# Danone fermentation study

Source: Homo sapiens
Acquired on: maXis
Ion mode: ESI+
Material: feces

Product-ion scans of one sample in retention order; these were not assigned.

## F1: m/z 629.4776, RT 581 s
81.0322	6
87.0447	5
117.0913	4
175.1337	3
233.1667	3
244.1673	7
247.8321	4
302.2070	6
316.2092	4
317.1264	3
317.1710	100
318.1763	16
325.2211	5
345.1499	3
345.2048	3
351.7396	3
357.2881	4
389.2464	5
409.7663	4
496.8368	4
525.3546	4
562.3531	3
563.3734	5
625.5003	4
626.5021	24
627.4521	9
627.5015	15
629.4755	90

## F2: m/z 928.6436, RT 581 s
87.0441	24
88.0466	4
117.0928	9
157.1195	3
203.1294	7
233.1733	3
255.1595	4
313.1933	4
341.1971	3
505.3330	3
621.4202	4
679.4570	4
737.5186	4
763.4907	4
795.5388	3
843.5602	4
844.0622	4
878.5932	4
879.0967	7
907.6160	14
908.1172	26
908.6121	7
909.1165	5
925.6155	7
925.6720	17
926.1675	16
926.6722	12
928.6438	100

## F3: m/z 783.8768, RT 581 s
87.0455	7
117.0886	6
175.1310	8
186.1220	4
233.1795	4
351.2230	5
389.2555	10
438.2838	8
467.3127	4
505.3296	6
525.8503	4
619.4523	4
641.4431	3
661.4492	4
679.4614	6
737.5029	10
738.4996	4
780.5266	6
781.2119	15
781.5518	19
781.8831	13
782.2224	19
783.8731	100

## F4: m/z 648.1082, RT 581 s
101.0702	3
101.0925	3
117.0902	7
175.1345	5
186.1235	6
209.0779	2
215.1410	8
267.1751	6
273.1909	3
313.1948	2
313.7051	3
337.1045	100
338.1075	16
361.2323	6
362.2414	3
438.2909	5
467.3038	3
545.3699	2
621.4249	3
632.4312	3
645.5002	10
646.4322	7
646.5004	7
648.1074	73

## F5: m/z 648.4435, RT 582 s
81.0323	4
99.0827	4
115.0750	3
117.0903	6
186.1241	6
215.1423	4
233.1732	4
244.1633	3
247.8298	2
267.1751	3
302.2123	4
305.8717	2
337.1048	98
338.1067	21
339.1208	3
361.2411	2
389.2486	2
466.2745	2
505.3311	4
506.3503	2
516.3506	2
563.3795	5
608.4247	7
645.4904	6
646.4394	6
646.5078	3
646.7893	6
646.9279	5
648.4438	100

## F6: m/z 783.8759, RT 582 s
87.0437	11
115.0780	3
157.1206	3
175.1343	4
233.1770	4
302.2036	3
305.8676	5
325.2237	3
363.9166	3
402.9572	3
429.2839	3
447.2905	5
467.3177	4
496.3282	4
501.2912	3
505.3387	3
525.3600	3
583.3917	4
621.4168	4
640.9363	3
680.4660	3
737.5074	9
776.8876	3
780.5673	6
781.2094	7
781.5488	9
781.6170	4
781.8796	27
782.2238	26
783.8754	100

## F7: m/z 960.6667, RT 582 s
99.0804	2
117.0905	4
186.1207	3
255.1537	2
313.1936	2
337.0561	2
389.2477	3
449.3141	2
505.3400	4
562.3595	2
621.4189	2
677.4456	3
679.4627	3
737.5019	3
791.5897	1
792.5975	1
795.5377	2
853.5822	2
911.6317	2
912.6501	2
943.2118	2
944.1689	1
949.6918	1
956.8199	1
957.1855	2
957.3184	2
957.6917	3
957.9973	3
958.0794	2
958.1948	16
958.4799	1
958.5946	2
958.6976	17
958.8534	1
959.1234	3
960.6686	100

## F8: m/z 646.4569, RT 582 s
81.0322	10
117.0914	26
175.1336	20
186.1268	16
215.1436	8
273.1778	9
306.2101	8
331.2315	9
337.1060	100
342.2231	8
351.7475	10
505.3351	13
547.7347	9
608.4232	22
609.4257	10
640.7808	11
641.1354	10
643.4534	18
643.4995	13
644.4667	16

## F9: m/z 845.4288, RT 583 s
87.0422	5
115.0721	6
117.0918	10
190.9005	4
227.0249	4
337.0981	9
365.1326	5
393.7396	4
397.2777	5
468.3850	4
486.3614	4
531.4847	8
677.3082	4
677.4196	4
677.5144	100
678.5146	58
679.5129	20
680.5408	9
682.5545	4
791.5314	6
805.5150	4
821.0299	6
837.6127	5
841.2209	6
841.5861	31
841.6710	5
841.9187	45
842.1084	13
842.2468	38
842.4601	6
842.5944	27
842.8627	4
842.9427	8
843.1294	6
843.5610	47
845.4374	10

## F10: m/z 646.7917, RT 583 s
81.0318	10
117.0922	12
175.1335	10
186.1232	10
215.1458	7
227.8103	8
233.1732	10
244.1637	9
247.8264	9
248.1647	16
331.2196	9
337.1060	100
338.1134	7
371.2409	7
389.2494	7
447.2914	7
505.3375	9
608.4274	11
609.4269	6
621.4200	7
643.4699	7
646.7955	11

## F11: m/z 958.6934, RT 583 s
81.0310	11
87.0454	8
117.0900	33
157.1196	11
255.1552	13
313.1966	12
331.7386	8
337.1038	11
448.2970	13
563.3687	10
620.4153	9
621.4280	13
661.4423	9
679.4516	16
737.4969	14
793.5179	9
795.5428	17
814.0192	8
851.5807	8
873.0899	11
873.6130	9
912.6287	8
954.3038	8
954.6984	8
955.1597	8
955.6440	8
955.7125	17
956.6563	11
956.7656	15
956.9854	9
957.1827	23
958.6887	100

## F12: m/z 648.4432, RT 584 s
81.0301	4
117.0901	10
175.1309	5
186.1246	5
215.1446	3
233.1746	4
244.1687	2
247.8313	4
248.1660	2
267.1732	3
273.1871	4
302.7112	2
305.8723	3
325.2176	3
337.1048	57
338.1103	7
389.2531	2
447.2985	5
505.3383	2
506.3377	2
563.3710	3
608.4274	3
609.4319	2
621.4160	3
641.1153	2
645.4774	4
646.4556	3
646.7903	3
648.4445	100
